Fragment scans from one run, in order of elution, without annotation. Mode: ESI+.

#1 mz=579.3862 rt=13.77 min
579.3872 = 100; 517.3871 = 19; 463.3393 = 8; 518.3915 = 6; 535.3976 = 5; 375.2505 = 5; 435.3845 = 4; 464.3422 = 3; 321.2032 = 3; 417.2968 = 3;
393.2622 = 2

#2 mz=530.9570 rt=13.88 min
242.9742 = 100; 244.9709 = 78; 179.0022 = 52; 206.9973 = 42; 286.9937 = 33; 288.9907 = 26; 143.0257 = 26; 180.9995 = 25; 208.9946 = 23; 201.9953 = 14;
203.9921 = 14; 246.9683 = 12; 530.9586 = 11; 171.0207 = 9; 243.9780 = 8; 145.0227 = 7; 144.0325 = 7; 245.9751 = 6; 528.9616 = 5; 290.9876 = 5;
86.0062 = 4; 136.0612 = 4

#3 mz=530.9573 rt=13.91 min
242.9740 = 100; 244.9712 = 75; 179.0023 = 51; 206.9971 = 46; 286.9936 = 30; 180.9993 = 28; 288.9911 = 25; 143.0254 = 25; 208.9945 = 21; 201.9946 = 13;
203.9920 = 12; 246.9686 = 11; 136.0609 = 10; 530.9594 = 10; 171.0199 = 8; 243.9773 = 7; 144.0320 = 7; 245.9742 = 6; 145.0222 = 5; 528.9631 = 5;
180.0056 = 4; 86.0060 = 4

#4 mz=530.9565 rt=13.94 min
242.9740 = 100; 244.9709 = 76; 179.0023 = 47; 206.9971 = 42; 286.9937 = 32; 288.9911 = 26; 180.9992 = 25; 208.9943 = 23; 143.0254 = 23; 201.9950 = 13;
246.9681 = 13; 203.9916 = 12; 530.9587 = 11; 243.9771 = 10; 171.0207 = 8; 144.0332 = 6; 136.0619 = 6; 145.0222 = 6; 86.0060 = 6; 290.9882 = 5;
528.9624 = 5; 245.9750 = 4

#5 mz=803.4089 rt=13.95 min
803.4125 = 100; 184.0730 = 55; 104.1072 = 19; 741.4135 = 19; 469.2929 = 19; 495.3084 = 14; 508.4140 = 13; 448.2841 = 10; 426.3007 = 9; 742.4165 = 9;
743.4111 = 8; 723.4011 = 8; 449.2869 = 6; 785.4030 = 6; 705.4349 = 5; 470.2973 = 5; 509.4160 = 5; 496.3124 = 5; 180.1022 = 5; 699.4009 = 5;
724.4053 = 4; 344.3536 = 4

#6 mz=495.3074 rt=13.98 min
495.3092 = 100; 369.2408 = 25; 370.2438 = 7

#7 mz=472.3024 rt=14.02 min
472.3044 = 100; 412.2835 = 27; 329.2480 = 9; 413.2866 = 7; 83.0859 = 3; 315.2308 = 2; 330.2512 = 2; 347.2590 = 1; 375.2524 = 1; 469.2944 = 1;
414.2897 = 1

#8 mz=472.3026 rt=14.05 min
472.3044 = 100; 412.2834 = 27; 413.2865 = 7; 329.2480 = 5; 315.2302 = 3; 83.0856 = 2; 375.2520 = 1; 330.2518 = 1; 469.2947 = 1

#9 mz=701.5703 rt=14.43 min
351.2891 = 100; 352.2925 = 24; 373.2710 = 18; 701.5715 = 11; 368.3156 = 7; 374.2746 = 4; 353.2957 = 3

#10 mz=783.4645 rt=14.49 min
783.4658 = 100; 184.0730 = 48; 679.4544 = 36; 721.4647 = 33; 680.4580 = 17; 722.4667 = 12; 373.2706 = 8; 433.2949 = 7; 389.2317 = 7; 585.3762 = 6;
703.4546 = 5; 661.4432 = 5; 383.2177 = 5; 185.0753 = 3; 681.4601 = 3; 477.3336 = 3; 361.2340 = 3; 617.4147 = 3

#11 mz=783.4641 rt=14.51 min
783.4664 = 100; 184.0732 = 55; 679.4559 = 45; 721.4669 = 37; 680.4590 = 21; 722.4695 = 16; 433.2941 = 9; 585.3773 = 7; 661.4452 = 7; 389.2304 = 7;
373.2720 = 6; 383.2199 = 6; 703.4551 = 5; 344.3517 = 5; 681.4620 = 5; 723.4708 = 4; 617.4193 = 4; 341.2086 = 4; 659.4284 = 4; 185.0766 = 4;
361.2355 = 4; 704.4582 = 3

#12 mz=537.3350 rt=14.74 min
537.3362 = 100; 264.1783 = 86; 292.1729 = 57; 310.1834 = 26; 194.0996 = 19; 100.1120 = 15; 265.1812 = 14; 293.1765 = 13; 262.1632 = 10; 535.3223 = 8;
104.1073 = 6; 410.2395 = 6; 184.0731 = 6; 246.1700 = 6; 250.1630 = 5

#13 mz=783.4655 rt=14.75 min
184.0731 = 100; 783.4672 = 61; 679.4556 = 24; 721.4654 = 18; 373.2712 = 13; 680.4608 = 11; 722.4711 = 9; 435.2875 = 8; 185.0763 = 5; 585.3787 = 5

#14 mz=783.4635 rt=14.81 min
184.0727 = 100; 783.4657 = 36; 679.4554 = 13; 721.4648 = 11; 373.2715 = 10; 680.4576 = 8; 185.0755 = 5

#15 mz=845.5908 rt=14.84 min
495.3083 = 100; 496.3121 = 29; 184.0729 = 25; 104.1066 = 8; 497.3156 = 6; 550.4604 = 4

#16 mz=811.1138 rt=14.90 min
184.0729 = 100; 398.2293 = 18; 189.1119 = 18; 457.3720 = 7; 439.3612 = 5; 185.0764 = 5; 99.0441 = 5; 373.2726 = 5; 456.3693 = 5; 399.2305 = 4;
190.1091 = 4; 157.0857 = 4; 438.3574 = 3

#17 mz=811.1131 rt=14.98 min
184.0730 = 100; 398.2288 = 16; 189.1118 = 16; 185.0767 = 5; 459.3082 = 5; 399.3266 = 4; 190.1094 = 4; 99.0442 = 4; 399.2322 = 4; 157.0859 = 3;
411.3268 = 3

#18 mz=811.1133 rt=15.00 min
184.0732 = 100; 398.2291 = 26; 189.1120 = 22; 411.3264 = 11; 399.3269 = 10; 99.0443 = 7; 185.0766 = 6; 399.2317 = 6; 190.1093 = 6; 157.0859 = 4;
412.3287 = 4; 456.2695 = 3; 400.3293 = 3; 101.0599 = 3; 459.3095 = 3

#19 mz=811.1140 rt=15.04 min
184.0731 = 100; 398.2300 = 20; 189.1120 = 18; 411.2513 = 8; 399.3261 = 7; 411.3254 = 7; 421.3073 = 5; 190.1092 = 5; 99.0443 = 5; 185.0768 = 5;
399.2322 = 4; 157.0862 = 4; 101.0597 = 3

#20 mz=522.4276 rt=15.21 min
522.4287 = 100; 504.4181 = 34; 98.9841 = 26; 142.0261 = 16; 479.3858 = 12; 505.4214 = 7; 520.3622 = 5

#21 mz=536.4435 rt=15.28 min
536.4437 = 100; 104.1070 = 92; 184.0730 = 66; 533.2551 = 32; 534.2584 = 23; 124.9998 = 22; 515.2448 = 14; 86.0968 = 12; 516.2477 = 8; 105.1103 = 5;
166.0633 = 5; 500.2216 = 4; 501.2254 = 3

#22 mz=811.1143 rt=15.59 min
184.0732 = 100; 398.2292 = 13; 189.1120 = 11; 185.0769 = 5; 99.0443 = 3

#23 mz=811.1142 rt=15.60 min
184.0730 = 100; 398.2291 = 11; 189.1122 = 10; 185.0763 = 5; 99.0442 = 3

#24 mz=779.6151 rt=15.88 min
401.3035 = 100; 402.3072 = 30; 111.0421 = 19; 184.0740 = 14; 299.2357 = 13; 125.0576 = 12; 123.0420 = 6; 403.3108 = 4; 300.2389 = 3

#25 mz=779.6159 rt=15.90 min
401.3030 = 100; 402.3066 = 25; 184.0732 = 11; 111.0418 = 11; 299.2350 = 7; 125.0573 = 6; 403.3094 = 4

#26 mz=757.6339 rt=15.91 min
184.0732 = 100; 757.6359 = 30; 401.3036 = 10; 129.0912 = 9; 402.3080 = 4; 168.0786 = 3

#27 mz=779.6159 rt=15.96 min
184.0733 = 100; 401.3035 = 44; 402.3071 = 11; 776.6193 = 7; 185.0770 = 6; 111.0418 = 6; 777.6250 = 5; 299.2359 = 4; 124.9996 = 4; 104.1071 = 3

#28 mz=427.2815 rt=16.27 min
427.2823 = 100; 425.3030 = 40; 299.2354 = 18; 123.0417 = 8; 425.3394 = 8; 173.0960 = 7; 425.3755 = 6; 191.1069 = 6; 409.3481 = 5; 95.0855 = 5;
300.2374 = 4

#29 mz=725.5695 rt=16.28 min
374.2799 = 100; 725.5708 = 87; 375.2831 = 29; 169.0838 = 12; 345.2412 = 10; 324.2532 = 9; 184.0736 = 6; 111.0415 = 4; 723.5568 = 4

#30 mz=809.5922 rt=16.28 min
184.0733 = 100; 809.5946 = 20; 155.0703 = 18; 185.0768 = 7; 109.0651 = 7; 805.5957 = 4; 806.5981 = 3; 124.9999 = 3

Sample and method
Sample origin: Discodermia (sponge)
Sample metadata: extract: dichloromethane-methanol (1:1); material: frozen sponge tissue; setting: Solomon Islands; method: C18 reversed phase, positive ESI, Bruker ImpactII Qq-TOF
Title: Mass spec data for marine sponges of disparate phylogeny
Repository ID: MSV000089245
